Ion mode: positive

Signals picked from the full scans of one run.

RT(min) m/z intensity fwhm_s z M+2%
2.82 405.684 6.8e3 3 - -
2.83 686.008 1.2e4 2 1 -
2.83 521.778 7.8e3 2 - -
2.83 493.278 7.7e3 3 - -
2.83 526.794 7.4e3 3 2 -
2.83 686.673 6.6e3 2 3 -
2.83 548.323 5.6e3 2 - -
2.83 469.936 5.1e3 2 3 -
2.83 561.330 1.3e4 2 1 -
2.83 539.257 8.9e3 2 - -
2.83 488.228 6.2e3 5 - -
2.83 748.402 6.2e3 2 - -
2.83 576.624 6.0e3 2 3 -
2.83 358.494 5.2e3 2 - -
2.83 682.361 5.1e3 5 - -
2.84 528.269 2.9e4 2 2 -
2.84 476.304 2.5e4 2 1 -
2.84 585.808 1.9e4 2 2 -
2.84 538.334 1.9e4 2 - -
2.84 619.311 1.8e4 2 1 -
2.84 499.280 1.1e4 2 3 -
2.84 690.360 1.0e4 2 2 -
2.84 488.475 6.1e3 3 - -
2.84 329.134 6.1e3 2 - -
2.84 629.636 6.0e3 2 3 -
2.84 488.222 5.5e3 3 - -
2.84 601.325 5.1e3 3 - -
2.84 167.549 5.1e3 124 - -
2.84 376.899 3.3e4 3 3 -
2.84 506.233 2.2e4 3 2 -
2.84 307.481 1.4e4 3 2 -
2.84 583.308 8.7e3 3 2 -
2.84 612.333 8.6e3 2 3 -
2.84 365.162 8.6e3 3 - -
2.84 581.308 7.9e3 2 2 -
2.84 471.938 7.5e3 2 - -
2.84 536.785 7.3e3 1 - -
2.84 472.279 7.1e3 2 - -
2.84 792.593 6.5e3 2 2 -
2.84 451.743 5.9e3 2 - -
2.84 525.201 5.7e3 1 - -
2.84 236.999 5.2e3 7 - -
2.84 594.292 5.1e3 4 - -
2.85 575.329 3.5e4 2 2 -
2.85 513.609 1.1e4 3 3 -
2.85 350.473 9.8e3 2 3 -
2.85 389.209 7.1e3 3 3 -
2.85 601.984 5.9e3 2 3 -
2.85 740.360 7.4e3 3 2 -
2.85 576.340 6.6e3 2 - -
2.85 431.997 6.6e3 2 - -
2.86 493.914 2.3e4 2 3 -
2.86 544.484 1.7e4 2 - -
2.86 645.328 9.4e3 4 2 -
2.86 553.469 6.5e3 2 - -
2.86 508.728 5.8e3 2 2 -
2.86 430.559 5.7e3 3 3 -
2.86 506.564 5.3e3 1 - -
2.86 522.784 5.2e3 2 - -
2.86 544.236 3.0e4 2 - -
2.86 374.155 2.7e4 2 3 -
2.86 543.988 2.4e4 1 - -
2.86 560.722 1.5e4 2 2 -
2.86 724.972 1.4e4 2 3 -
2.86 645.337 1.2e4 3 2 -
2.86 544.738 9.2e3 2 - -
2.86 554.267 8.8e3 2 3 -
2.86 526.310 8.6e3 2 2 -
2.86 719.650 7.0e3 2 3 -
2.86 603.818 6.8e3 2 2 -
2.86 434.192 6.4e3 2 2 -
2.86 553.728 5.9e3 2 - -
2.86 498.232 5.6e3 3 - -
2.87 500.188 1.8e4 2 2 -
2.87 961.423 1.4e4 2 1 -
2.87 333.798 1.2e4 2 3 -
2.87 740.368 8.0e3 3 2 -
2.87 433.942 7.1e3 2 - -
2.87 847.892 6.5e3 2 2 -
2.87 469.245 6.5e3 4 - -
2.87 481.716 6.5e3 2 - -
2.87 482.224 6.1e3 3 - -
2.87 434.948 5.7e3 2 - -
2.87 579.594 5.4e3 2 - -
2.87 394.202 3.5e4 3 - -
2.87 469.750 3.5e4 2 - -
2.87 469.501 3.1e4 2 - -
2.87 796.382 2.3e4 2 2 -
2.87 786.890 1.9e4 2 - -
2.87 412.174 1.8e4 2 2 -
2.87 403.440 1.7e4 2 - -
2.87 823.337 1.6e4 2 2 -
2.87 625.668 1.5e4 2 3 -
2.87 454.241 1.5e4 3 3 -
2.87 442.558 1.5e4 2 3 -
2.87 412.424 1.4e4 2 - -
2.87 815.356 1.2e4 2 2 -
2.87 322.754 1.0e4 2 - -
2.87 501.604 1.0e4 2 3 -
2.87 594.801 9.7e3 3 2 -
2.87 394.453 9.4e3 2 - -
2.87 830.405 7.8e3 2 - -
2.87 720.374 7.8e3 2 1 -
2.87 566.944 7.2e3 2 3 -
2.87 826.338 6.6e3 2 - -
2.87 532.287 6.5e3 2 - -
2.87 388.700 6.0e3 2 - -
2.87 487.888 5.8e3 3 - -
2.87 594.610 5.0e3 2 - -
2.88 804.366 3.1e4 2 2 -
2.88 549.231 2.1e4 2 3 -
2.88 322.354 2.1e4 3 - -
2.88 623.062 2.1e4 2 2 -
2.88 360.187 2.0e4 3 3 -
2.88 322.554 2.0e4 2 - -
2.88 531.254 1.7e4 3 3 -
2.88 398.947 1.6e4 2 2 -
2.88 622.810 1.5e4 2 2 -
2.88 398.692 1.5e4 3 2 -
2.88 539.778 1.3e4 2 2 -
2.88 663.337 1.2e4 2 2 -
2.88 531.795 9.1e3 2 - -
2.88 491.729 7.8e3 2 - -
2.88 748.892 6.6e3 2 2 -
2.88 379.663 6.1e3 2 - -
2.88 487.896 6.0e3 3 - -
2.88 632.545 5.6e3 2 - -
2.89 452.281 1.4e4 2 - -
2.89 499.598 1.1e4 3 - -
2.89 704.833 1.0e4 2 2 -
2.89 546.290 1.0e4 2 - -
2.89 472.755 8.5e3 2 - -
2.89 328.155 6.7e3 2 - -
2.89 546.043 6.6e3 2 - -
2.89 944.489 6.4e3 2 - -
2.89 508.309 6.1e3 2 - -
2.89 482.876 6.0e3 2 - -
2.89 680.855 5.8e3 4 2 -
2.89 728.048 5.7e3 2 3 -
2.89 886.513 5.1e3 1 1 -
2.89 562.625 1.2e4 2 3 -
2.89 670.349 9.1e3 2 2 -
2.89 577.550 5.2e3 2 - -
2.90 503.891 7.9e3 2 - -
2.90 585.328 1.1e4 2 2 -
2.90 462.742 7.4e3 2 2 -
2.91 520.330 1.8e4 2 - -
2.91 445.260 1.7e4 2 - -
2.91 445.010 1.3e4 2 2 -
2.91 438.587 6.0e3 2 3 -
2.91 407.457 5.1e3 2 - -
2.91 593.007 5.0e3 2 - -
2.91 553.326 7.0e3 2 - -
2.91 218.151 5.8e3 3 - -
2.91 380.226 5.5e3 2 - -
2.92 494.277 2.3e4 2 2 -
2.92 329.856 1.7e4 2 3 -
2.92 272.933 6.9e3 12 - -
2.92 423.256 6.2e3 2 - -
2.92 577.295 5.7e3 3 - -
2.92 750.869 1.1e4 2 2 -
2.92 572.812 7.5e3 1 - -
2.92 331.649 5.8e3 2 - -
2.92 147.038 5.2e3 7 - -
2.93 477.918 3.2e4 2 3 -
2.93 407.143 1.6e4 2 - -
2.93 895.440 1.4e4 1 1 -
2.93 448.729 1.3e4 1 - -
2.93 775.331 1.3e4 2 - -
2.93 470.257 1.1e4 2 1 -
2.93 428.231 1.0e4 1 2 -
2.93 467.199 9.8e3 2 - -
2.93 716.372 9.6e3 2 2 -
2.93 475.687 7.8e3 1 - -
2.93 583.798 7.7e3 2 - -
2.93 299.149 7.7e3 3 - -
2.93 911.410 7.2e3 1 - -
2.93 317.127 6.7e3 2 - -
2.93 495.772 6.3e3 2 - -
2.93 388.171 5.9e3 2 - -
2.93 597.285 5.8e3 2 - -
2.93 299.489 5.1e3 2 - -
2.93 604.316 2.2e4 2 3 -
2.93 406.679 2.2e4 2 - -
2.93 487.388 1.5e4 2 - -
2.93 532.622 9.2e3 3 3 -
2.93 404.215 8.0e3 2 - -
2.93 583.288 6.4e3 2 2 -
2.93 490.565 5.5e3 2 - -
2.93 462.972 5.2e3 2 2 -
2.94 756.367 2.3e4 2 2 -
2.94 528.789 2.0e4 2 2 -
2.94 389.200 9.8e3 3 3 -
2.94 574.314 6.7e3 2 - -
2.94 363.134 5.6e3 2 - -
2.94 525.222 9.1e3 2 - -
2.94 632.962 7.6e3 2 3 -
2.94 541.281 7.2e3 2 - -
2.94 591.283 5.8e3 3 - -
2.94 463.226 5.1e3 2 - -
2.95 618.826 3.3e4 2 2 -
2.95 621.837 3.2e4 2 2 -
2.95 343.538 2.2e4 2 3 -
2.95 661.316 1.6e4 3 2 -
2.95 309.918 1.5e4 3 2 -
2.95 648.331 1.4e4 4 3 -
2.95 171.113 1.4e4 2 - -
2.95 346.149 1.4e4 2 - -
2.95 629.819 1.2e4 2 2 -
2.95 310.169 1.1e4 2 - -
2.95 400.447 1.0e4 2 3 -
2.95 434.718 9.8e3 3 - -
2.95 143.117 9.3e3 3 - -
2.95 626.805 8.8e3 3 2 -
2.95 650.324 6.9e3 2 2 -
2.95 435.191 6.3e3 3 - -
2.95 867.417 5.3e3 1 - -
2.95 460.860 2.5e4 2 3 -
2.95 345.899 2.2e4 2 - -
2.95 578.288 2.1e4 5 3 -
2.95 579.918 1.1e4 2 3 -
2.95 537.800 1.0e4 2 - -
2.95 690.788 1.0e4 2 2 -
2.95 598.780 9.9e3 3 2 -
2.95 563.287 9.3e3 2 - -
2.95 442.541 8.3e3 2 3 -
2.95 571.825 6.9e3 2 - -
2.95 473.508 6.5e3 2 - -
2.95 503.760 6.5e3 1 - -
2.95 443.704 6.3e3 3 - -
2.95 443.454 6.0e3 3 2 -
2.95 236.999 5.6e3 7 - -
2.95 448.429 5.2e3 1 - -
2.95 682.800 5.1e3 2 2 -
2.96 255.943 1.1e4 37 - -
2.96 562.786 5.6e3 2 - -
2.96 571.332 1.3e4 3 - -
2.96 358.272 6.6e3 2 - -
2.96 588.345 5.3e3 2 - -
2.97 322.720 1.8e4 2 - -
2.97 606.847 1.8e4 2 2 -
2.97 474.324 1.1e4 2 - -
2.97 644.433 9.7e3 2 - -
2.97 244.683 6.2e3 2 - -
2.97 575.808 5.1e3 3 - -
2.97 569.304 1.3e4 2 - -
2.97 609.115 9.3e3 2 - -
2.97 305.471 8.8e3 2 - -
2.97 761.405 8.1e3 2 - -
2.97 760.894 5.2e3 2 - -
2.98 457.698 2.0e4 2 2 -
2.98 407.175 1.9e4 3 2 -
2.98 381.849 1.8e4 2 - -
2.98 876.436 1.4e4 2 1 -
2.98 775.391 1.4e4 2 1 -
2.98 382.179 1.3e4 2 - -
2.98 438.727 9.2e3 2 - -
2.98 906.495 7.7e3 2 1 -
2.98 579.301 6.0e3 2 - -
2.98 461.738 5.4e3 2 - -
2.98 497.772 5.4e3 2 - -
2.98 417.549 5.2e3 2 - -
2.98 523.934 1.9e4 3 3 -
2.98 375.178 1.6e4 2 - -
2.98 723.558 1.0e4 2 - -
2.98 723.358 9.0e3 2 - -
2.98 465.220 8.7e3 2 - -
2.98 936.420 8.5e3 2 2 -
2.98 648.831 7.5e3 2 - -
2.98 474.907 6.9e3 2 3 -
2.98 723.757 6.4e3 2 - -
2.98 711.856 5.9e3 2 - -
2.98 578.814 5.8e3 2 - -
2.98 723.162 5.2e3 2 - -
2.99 917.446 3.5e4 2 2 -
2.99 624.619 3.1e4 2 3 -
2.99 405.526 2.3e4 2 3 -
2.99 375.376 1.7e4 2 - -
2.99 778.045 1.3e4 2 3 -
2.99 478.450 1.1e4 2 - -
2.99 464.972 1.0e4 2 2 -
2.99 652.688 1.0e4 2 3 -
2.99 637.266 9.6e3 2 3 -
2.99 478.205 9.6e3 2 2 -
2.99 375.575 9.1e3 2 - -
2.99 464.724 8.6e3 2 - -
2.99 607.783 8.3e3 2 2 -
2.99 531.289 8.1e3 2 2 -
2.99 619.292 8.0e3 2 3 -
2.99 495.790 6.8e3 2 2 -
2.99 928.936 6.1e3 2 - -
2.99 779.046 5.2e3 2 - -
2.99 498.265 5.1e3 2 - -
2.99 363.657 5.1e3 2 - -
3.00 664.663 1.5e4 3 3 -
3.00 455.727 9.1e3 2 2 -
3.00 872.490 8.1e3 2 - -
3.00 665.666 5.9e3 3 - -
3.00 447.744 5.6e3 2 - -
3.00 509.298 5.1e3 4 - -
3.00 438.238 1.6e4 2 - -
3.00 553.296 1.2e4 3 - -
3.00 304.156 9.8e3 2 - -
3.00 613.831 9.2e3 1 - -
3.00 712.699 7.6e3 3 3 -
3.00 655.362 6.3e3 2 2 -
3.00 688.359 5.7e3 2 - -
3.00 219.147 5.1e3 1 - -
3.01 617.314 1.2e4 3 - -
3.01 576.804 1.0e4 2 2 -
3.01 328.133 9.1e3 2 - -
3.01 790.855 6.5e3 2 2 -
3.01 472.323 2.6e4 2 - -
3.01 589.321 8.3e3 2 - -
3.01 540.291 7.7e3 3 - -
3.01 502.282 6.3e3 3 - -
3.02 316.053 2.6e4 2 - -
3.02 198.939 2.0e4 2 - -
3.02 231.907 1.1e4 90 - -
3.02 120.080 9.3e3 2 - -
3.02 273.951 7.7e3 4 - -
3.02 541.282 2.6e4 2 2 -
3.02 352.835 1.8e4 2 - -
3.02 482.216 1.3e4 2 3 -
3.02 813.482 1.1e4 2 - -
3.02 681.656 9.8e3 2 3 -
3.02 835.457 8.5e3 3 - -
3.02 239.966 7.0e3 9 - -
3.02 528.751 6.6e3 2 2 -
3.02 361.916 6.5e3 2 - -
3.02 362.166 6.5e3 2 - -
3.02 691.325 6.0e3 2 - -
3.02 765.881 5.6e3 2 - -
3.02 426.215 5.2e3 2 - -
3.03 874.396 3.0e4 2 1 16
3.03 543.798 2.7e4 2 - -
3.03 437.704 1.5e4 1 - -
3.03 662.317 1.4e4 2 2 -
3.03 508.293 1.3e4 1 2 -
3.03 783.855 9.6e3 3 2 -
3.03 375.519 6.0e3 2 3 -
3.03 454.532 5.4e3 2 - -
3.03 562.773 5.0e3 2 - -
3.03 456.679 2.4e4 2 2 -
3.03 409.536 1.9e4 2 - -
3.03 304.787 1.4e4 2 - -
3.03 613.798 1.0e4 2 2 -
3.03 627.793 9.9e3 2 2 -
3.03 605.815 9.8e3 2 - -
3.03 608.382 8.1e3 2 - -
3.03 566.600 7.8e3 2 3 -
3.03 194.156 7.1e3 3 - -
3.03 548.271 6.8e3 2 - -
3.03 425.202 6.0e3 2 - -
3.03 410.204 5.2e3 2 - -
3.04 553.951 3.3e4 2 3 -
3.04 483.254 9.6e3 2 - -
3.04 453.674 8.9e3 2 2 -
3.04 830.411 8.7e3 2 2 -
3.04 565.778 7.7e3 3 2 -
3.04 483.054 6.8e3 2 - -
3.04 425.455 6.0e3 2 - -
3.04 497.575 5.9e3 2 3 -
3.04 868.392 5.2e3 2 - -
3.04 274.137 2.1e4 2 - -
3.04 352.150 1.2e4 2 2 -
3.04 186.112 7.0e3 2 - -
3.04 547.265 5.9e3 2 - -
3.05 665.347 2.9e4 2 1 9
3.05 400.196 9.5e3 2 - -
3.05 565.273 6.5e3 2 - -
3.05 605.647 5.4e3 2 3 -
3.05 528.260 9.3e3 2 - -
3.05 532.916 7.3e3 2 - -
3.05 399.939 5.6e3 2 - -
3.06 143.997 3.8e4 56 - -
3.06 520.268 3.5e4 2 3 -
3.06 527.766 1.2e4 3 - -
3.06 779.893 1.1e4 2 2 -
3.06 457.005 7.9e3 1 2 -
3.06 457.265 7.9e3 2 - -
3.06 287.632 6.6e3 2 - -
3.06 397.229 6.3e3 2 - -
3.06 524.943 5.3e3 2 3 -
3.06 615.333 1.6e4 2 - -
3.06 515.948 9.4e3 2 3 -
3.06 540.042 9.3e3 2 - -
3.06 539.790 9.1e3 2 - -
3.06 546.289 7.4e3 2 - -
3.06 572.310 5.7e3 2 - -
3.06 701.860 5.6e3 2 2 -
3.06 593.324 5.4e3 2 - -
3.07 746.103 1.5e4 3 - -
3.07 327.147 1.3e4 2 - -
3.07 387.461 6.1e3 2 - -
3.08 597.286 3.7e4 2 - -
3.08 475.562 2.8e4 2 3 -
3.08 740.322 2.5e4 2 2 -
3.08 481.459 1.9e4 1 3 -
3.08 598.776 1.9e4 3 2 -
